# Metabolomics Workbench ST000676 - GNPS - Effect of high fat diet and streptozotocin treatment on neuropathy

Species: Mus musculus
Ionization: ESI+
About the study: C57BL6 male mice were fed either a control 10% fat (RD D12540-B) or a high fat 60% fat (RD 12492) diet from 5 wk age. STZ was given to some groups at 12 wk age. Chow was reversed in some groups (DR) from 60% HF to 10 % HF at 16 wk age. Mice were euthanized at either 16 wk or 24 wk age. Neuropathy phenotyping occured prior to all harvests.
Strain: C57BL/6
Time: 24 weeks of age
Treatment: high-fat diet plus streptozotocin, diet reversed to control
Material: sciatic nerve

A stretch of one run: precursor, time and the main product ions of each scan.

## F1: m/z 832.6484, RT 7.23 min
MZ | intensity
---: | ---:
184.0728 | 0.12
774.5981 | 1.00
814.6554 | 0.05
832.6495 | 0.40

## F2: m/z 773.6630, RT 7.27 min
MZ | intensity
---: | ---:
184.0728 | 0.12
264.2682 | 0.09
265.2716 | 0.07
563.5546 | 0.06
574.5539 | 0.06
575.5580 | 0.30
592.5640 | 0.07
593.5689 | 0.35
611.5796 | 0.04
755.6203 | 1.00

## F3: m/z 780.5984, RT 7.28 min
MZ | intensity
---: | ---:
264.2682 | 0.15
389.3041 | 0.48
390.3059 | 1.00
391.3055 | 0.81
392.2820 | 0.21
600.5679 | 0.42
618.5805 | 0.12
638.5525 | 0.09
639.5615 | 0.62
762.5693 | 0.09

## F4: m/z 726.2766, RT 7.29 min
MZ | intensity
---: | ---:
335.2640 | 0.07
337.2768 | 0.24
339.2898 | 1.00
388.2585 | 0.45
388.2913 | 0.04
390.2769 | 0.14
585.5167 | 0.29
585.5468 | 0.09
682.4655 | 0.17
683.4901 | 0.14

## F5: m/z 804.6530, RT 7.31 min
MZ | intensity
---: | ---:
184.0725 | 0.12
388.2621 | 0.06
417.3361 | 0.15
663.5725 | 0.07
746.6037 | 1.00

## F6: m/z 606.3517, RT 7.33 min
MZ | intensity
---: | ---:
223.0525 | 0.37
224.0554 | 0.19
271.2065 | 0.30
272.2099 | 0.36
279.1149 | 1.00
280.1187 | 0.79
335.1779 | 0.53
336.1813 | 0.85
494.1919 | 0.15
550.2526 | 0.32

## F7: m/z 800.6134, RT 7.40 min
MZ | intensity
---: | ---:
184.0736 | 0.17
262.2519 | 0.05
263.2565 | 0.06
601.5729 | 0.07
602.5784 | 0.20
603.5340 | 0.04
619.5843 | 0.09
620.5869 | 0.35
638.6047 | 0.17
782.6375 | 1.00

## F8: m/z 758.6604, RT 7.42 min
MZ | intensity
---: | ---:
184.0732 | 0.14
264.2693 | 0.13
265.2719 | 0.12
266.2765 | 0.04
560.5690 | 0.09
576.5720 | 0.05
577.5713 | 0.10
578.5790 | 0.33
596.5914 | 0.06
740.6310 | 1.00

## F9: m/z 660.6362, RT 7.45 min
MZ | intensity
---: | ---:
308.2949 | 0.12
313.2727 | 0.08
314.2770 | 0.11
315.2807 | 0.06
337.2838 | 0.01
353.3528 | 0.09
386.2790 | 0.03
625.5081 | 0.06
643.5287 | 0.08
660.6348 | 1.00

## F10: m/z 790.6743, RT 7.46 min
MZ | intensity
---: | ---:
125.0004 | 0.06
184.0730 | 1.00
185.0760 | 0.55
186.0776 | 0.28
264.2684 | 0.04
605.5479 | 0.09
788.0962 | 0.17

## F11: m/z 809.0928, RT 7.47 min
MZ | intensity
---: | ---:
262.2527 | 0.06
264.2679 | 0.28
610.5886 | 0.17
628.6000 | 0.49
629.6015 | 0.09
646.6099 | 0.07
790.6526 | 1.00
791.6549 | 0.24

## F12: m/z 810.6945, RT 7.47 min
MZ | intensity
---: | ---:
184.0729 | 0.05
264.2673 | 0.09
265.2719 | 0.08
612.5953 | 0.10
627.5284 | 0.16
629.6031 | 0.11
630.6082 | 0.33
648.6224 | 0.08
751.5218 | 0.26
792.6598 | 1.00

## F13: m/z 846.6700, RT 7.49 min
MZ | intensity
---: | ---:
184.0735 | 0.10
661.6104 | 0.19
788.6141 | 1.00

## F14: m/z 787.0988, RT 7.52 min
MZ | intensity
---: | ---:
184.0724 | 1.00
185.0750 | 0.05
264.2690 | 0.05
588.5693 | 0.08
606.5802 | 0.10
768.6291 | 0.31
769.6387 | 0.10

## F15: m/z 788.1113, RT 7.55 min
MZ | intensity
---: | ---:
184.0736 | 1.00
786.0972 | 0.14

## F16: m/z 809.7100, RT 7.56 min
MZ | intensity
---: | ---:
262.2531 | 0.07
263.2566 | 0.05
264.2685 | 0.12
265.2721 | 0.09
610.5914 | 0.04
611.5945 | 0.21
628.6019 | 0.14
629.6046 | 0.54
647.6160 | 0.11
791.6561 | 1.00

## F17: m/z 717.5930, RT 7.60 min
MZ | intensity
---: | ---:
325.2725 | 0.22
326.2768 | 0.18
339.2892 | 1.00
340.2938 | 1.00
378.2767 | 0.54
379.2800 | 0.49
392.2932 | 0.13
393.2942 | 0.10
576.5422 | 0.62
699.5507 | 0.10

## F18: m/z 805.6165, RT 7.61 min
MZ | intensity
---: | ---:
184.0728 | 0.41
392.2914 | 0.49
393.2943 | 0.35
413.3050 | 0.64
414.3078 | 1.00
537.3146 | 0.09
663.5684 | 0.05
664.5729 | 0.56
747.6049 | 0.09
787.5887 | 0.09

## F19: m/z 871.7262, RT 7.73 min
MZ | intensity
---: | ---:
184.0740 | 0.15
686.6167 | 0.21
813.6851 | 1.00
871.7181 | 0.48

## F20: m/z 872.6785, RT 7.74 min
MZ | intensity
---: | ---:
184.0738 | 0.09
687.6267 | 0.80
814.6364 | 0.64
872.6666 | 1.00

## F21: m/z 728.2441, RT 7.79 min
MZ | intensity
---: | ---:
292.2967 | 0.04
339.2880 | 1.00
390.2758 | 0.48
462.3072 | 0.06
587.5249 | 0.08
587.5479 | 0.15

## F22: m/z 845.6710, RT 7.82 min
MZ | intensity
---: | ---:
116.1428 | 0.10
184.0716 | 0.20
630.6082 | 0.16
648.6101 | 0.21
660.5989 | 0.33
666.6423 | 0.05
787.6664 | 0.93
810.6699 | 1.00
828.6849 | 0.70

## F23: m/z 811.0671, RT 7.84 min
MZ | intensity
---: | ---:
264.2682 | 0.29
612.6044 | 0.17
630.6158 | 0.52
631.6183 | 0.05
648.6244 | 0.09
792.6675 | 1.00
793.6684 | 0.13

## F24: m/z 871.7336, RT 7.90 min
MZ | intensity
---: | ---:
184.0731 | 0.12
686.6108 | 0.05
766.6520 | 0.06
795.6777 | 0.09
813.6810 | 0.94
871.7435 | 1.00

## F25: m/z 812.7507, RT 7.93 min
MZ | intensity
---: | ---:
264.2685 | 0.12
265.2719 | 0.11
266.2752 | 0.05
613.6085 | 0.06
614.6125 | 0.16
630.6158 | 0.08
631.6201 | 0.18
632.6223 | 0.45
650.6348 | 0.09
794.6730 | 1.00

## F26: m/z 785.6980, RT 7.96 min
MZ | intensity
---: | ---:
264.2688 | 0.15
265.2718 | 0.10
587.5937 | 0.13
604.6019 | 0.08
605.6046 | 0.43
623.6139 | 0.07
767.6561 | 1.00

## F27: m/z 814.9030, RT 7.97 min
MZ | intensity
---: | ---:
125.0004 | 0.07
184.0732 | 1.00
185.0757 | 0.38
264.2686 | 0.07
616.6013 | 0.16
634.6144 | 0.21
652.6331 | 0.05
796.6677 | 0.70
812.0870 | 0.10

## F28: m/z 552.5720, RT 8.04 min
MZ | intensity
---: | ---:
264.2623 | 0.04
268.2982 | 0.33
284.2952 | 0.10
286.3121 | 0.08
534.5535 | 0.29
534.5975 | 0.05
552.5694 | 1.00

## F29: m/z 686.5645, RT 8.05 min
MZ | intensity
---: | ---:
311.2372 | 0.09
341.3035 | 0.81
343.0176 | 0.08
385.2773 | 0.12
429.0890 | 0.06
431.0921 | 0.18
651.5336 | 0.25
669.5235 | 0.07
669.5530 | 0.17
686.5696 | 1.00

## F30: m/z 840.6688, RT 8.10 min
MZ | intensity
---: | ---:
184.0727 | 0.14
185.0765 | 0.02
642.6140 | 0.06
644.6381 | 0.01
657.5656 | 0.02
660.6230 | 0.08
678.6423 | 0.01
781.5639 | 0.04
822.6781 | 0.20
840.6813 | 1.00

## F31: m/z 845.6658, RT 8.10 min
MZ | intensity
---: | ---:
184.0733 | 0.08
185.0766 | 0.03
186.0773 | 0.01
648.6266 | 0.10
660.6010 | 0.06
666.6377 | 0.18
787.6682 | 0.01
810.6808 | 0.02
828.6910 | 0.15
845.6713 | 1.00

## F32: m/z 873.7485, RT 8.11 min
MZ | intensity
---: | ---:
184.0729 | 0.14
688.6287 | 0.56
815.6966 | 1.00

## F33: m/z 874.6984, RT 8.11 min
MZ | intensity
---: | ---:
184.0730 | 0.09
689.6414 | 0.35
816.6463 | 1.00

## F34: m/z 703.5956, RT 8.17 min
MZ | intensity
---: | ---:
59.0645 | 0.19
184.0739 | 1.00
313.2764 | 0.20
314.2815 | 0.23
339.2887 | 0.90
340.2956 | 0.89
364.2620 | 0.32
365.2642 | 0.54
390.2735 | 0.22
562.5229 | 0.50

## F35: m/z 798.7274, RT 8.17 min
MZ | intensity
---: | ---:
264.2686 | 0.19
600.6072 | 0.21
618.6168 | 0.56
636.6275 | 0.10
780.6687 | 1.00

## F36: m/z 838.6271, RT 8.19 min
MZ | intensity
---: | ---:
146.9814 | 0.01
633.5785 | 0.02
655.5621 | 0.09
658.6454 | 0.06
676.6574 | 0.10
779.5600 | 0.16
820.6956 | 0.01
835.9553 | 0.01
838.6355 | 1.00

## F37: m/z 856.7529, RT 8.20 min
MZ | intensity
---: | ---:
395.3523 | 0.13
618.6149 | 0.25
658.6370 | 0.21
659.5961 | 0.34
676.6522 | 0.31
677.6065 | 0.14
694.6648 | 0.23
780.6658 | 0.71
798.6794 | 0.18
838.6990 | 1.00

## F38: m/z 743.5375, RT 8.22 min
MZ | intensity
---: | ---:
339.2794 | 0.05
342.3089 | 0.06
421.2725 | 0.06
602.5307 | 0.18
627.5280 | 0.05
628.5372 | 1.00
684.4812 | 0.07
690.5186 | 0.05
726.5193 | 0.26
726.5403 | 0.06

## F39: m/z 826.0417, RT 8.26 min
MZ | intensity
---: | ---:
262.2518 | 0.11
263.2576 | 0.06
627.6244 | 0.11
644.6295 | 0.05
645.6342 | 0.39
663.6453 | 0.05
807.6890 | 1.00

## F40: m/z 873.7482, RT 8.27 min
MZ | intensity
---: | ---:
184.0732 | 0.19
630.6188 | 0.05
648.6215 | 0.06
688.6277 | 0.39
810.6774 | 0.19
815.6973 | 1.00
828.6898 | 0.07
838.7020 | 0.06

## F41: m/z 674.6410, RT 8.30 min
MZ | intensity
---: | ---:
264.2671 | 0.05
264.2897 | 0.01
278.2867 | 0.05
290.2854 | 0.12
292.3029 | 0.03
384.3738 | 0.02
644.6245 | 0.05
656.6252 | 0.19
657.5399 | 0.03
674.6404 | 1.00

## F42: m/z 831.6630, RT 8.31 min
MZ | intensity
---: | ---:
184.0729 | 0.11
185.0752 | 0.02
633.6241 | 0.02
650.6359 | 0.02
651.6423 | 0.04
669.6565 | 0.04
796.6932 | 0.01
813.6898 | 0.13
814.6995 | 0.01
831.6697 | 1.00

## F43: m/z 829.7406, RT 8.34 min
MZ | intensity
---: | ---:
184.0729 | 0.81
264.2679 | 0.17
614.6224 | 0.09
631.6188 | 0.24
632.6300 | 0.39
649.6293 | 0.31
650.6429 | 0.07
794.6865 | 0.86
811.6831 | 1.00
812.6971 | 0.71

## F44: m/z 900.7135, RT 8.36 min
MZ | intensity
---: | ---:
184.0732 | 0.07
794.6839 | 0.07
795.6912 | 0.14
812.7016 | 0.05
813.7006 | 0.08
842.6619 | 1.00
900.7055 | 0.16

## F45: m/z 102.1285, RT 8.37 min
MZ | intensity
---: | ---:
60.0476 | 1.00
60.0839 | 0.15
102.1281 | 0.60

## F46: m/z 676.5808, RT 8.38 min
MZ | intensity
---: | ---:
264.2686 | 0.24
292.2987 | 0.06
355.3221 | 0.07
640.6271 | 0.10
658.6473 | 1.00
676.5832 | 0.10

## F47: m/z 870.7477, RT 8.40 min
MZ | intensity
---: | ---:
59.0631 | 0.04
184.0734 | 0.03
264.2682 | 0.03
614.6196 | 0.04
632.6328 | 0.17
650.6417 | 0.03
794.6847 | 0.39
812.6957 | 0.12
867.9713 | 0.02
870.7427 | 1.00

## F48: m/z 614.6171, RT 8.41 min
MZ | intensity
---: | ---:
264.2681 | 0.49
313.2737 | 0.28
327.2856 | 0.04
341.3033 | 0.31
579.5308 | 0.80
597.5533 | 0.04
614.6198 | 1.00

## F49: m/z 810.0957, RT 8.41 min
MZ | intensity
---: | ---:
264.2642 | 0.34
392.2926 | 0.27
419.3516 | 0.87
421.3644 | 1.00
630.6099 | 0.43
669.6122 | 0.52
750.5814 | 0.29
791.6129 | 0.36
792.6532 | 0.71
792.6861 | 0.88

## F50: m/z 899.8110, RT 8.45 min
MZ | intensity
---: | ---:
184.0738 | 0.12
614.6196 | 0.04
632.6345 | 0.07
714.6428 | 0.09
794.6870 | 0.25
812.6996 | 0.12
839.6813 | 0.16
841.7092 | 1.00

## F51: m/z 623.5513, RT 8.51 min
MZ | intensity
---: | ---:
264.2686 | 0.20
265.2717 | 0.18
339.2896 | 0.18
340.2926 | 0.13
341.3052 | 0.07
587.5930 | 0.08
605.5455 | 0.09
605.6040 | 1.00

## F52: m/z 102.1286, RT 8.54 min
MZ | intensity
---: | ---:
60.0478 | 1.00
60.0845 | 0.22
102.1290 | 0.81

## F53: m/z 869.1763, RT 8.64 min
MZ | intensity
---: | ---:
184.0726 | 0.79
683.5968 | 0.13
684.6013 | 0.13
685.5997 | 0.26
809.5908 | 0.42
844.6776 | 0.80
845.6818 | 0.77
866.6588 | 1.00
867.6647 | 0.86
869.1734 | 0.69

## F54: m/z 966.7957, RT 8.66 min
MZ | intensity
---: | ---:
280.2635 | 0.18
282.2783 | 0.34
308.2942 | 0.33
561.5168 | 0.13
587.5394 | 0.17
589.5744 | 0.04
688.6129 | 0.05
866.6616 | 0.06
884.6249 | 0.05
966.7841 | 1.00

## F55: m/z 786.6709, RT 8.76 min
MZ | intensity
---: | ---:
307.2985 | 0.04
392.2921 | 0.52
395.3515 | 1.00
397.3667 | 0.06
518.3592 | 0.08
645.6167 | 0.35
768.6264 | 0.05

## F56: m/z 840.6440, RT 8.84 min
MZ | intensity
---: | ---:
264.2688 | 0.15
642.6548 | 0.14
660.6650 | 0.45
678.6740 | 0.07
822.7175 | 1.00

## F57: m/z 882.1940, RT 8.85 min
MZ | intensity
---: | ---:
184.0730 | 0.24
822.5927 | 0.13
833.6058 | 0.13
834.6030 | 0.12
844.6740 | 0.13
845.6733 | 0.13
867.6661 | 0.14
870.6960 | 0.99
871.6982 | 1.00
882.1820 | 0.56

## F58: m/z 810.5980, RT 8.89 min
MZ | intensity
---: | ---:
184.0724 | 0.03
264.2679 | 0.06
612.6066 | 0.04
627.5312 | 0.03
630.6168 | 0.15
648.6324 | 0.03
751.5178 | 0.05
792.6678 | 0.33
810.6089 | 1.00

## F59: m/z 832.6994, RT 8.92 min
MZ | intensity
---: | ---:
184.0729 | 0.06
689.6412 | 0.10
690.6449 | 0.20
691.6473 | 1.00

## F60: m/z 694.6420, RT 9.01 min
MZ | intensity
---: | ---:
337.2715 | 0.06
339.2881 | 0.20
395.3516 | 0.21
397.3666 | 0.08
579.5294 | 0.16
659.5917 | 1.00
677.6104 | 0.07
694.6348 | 0.74
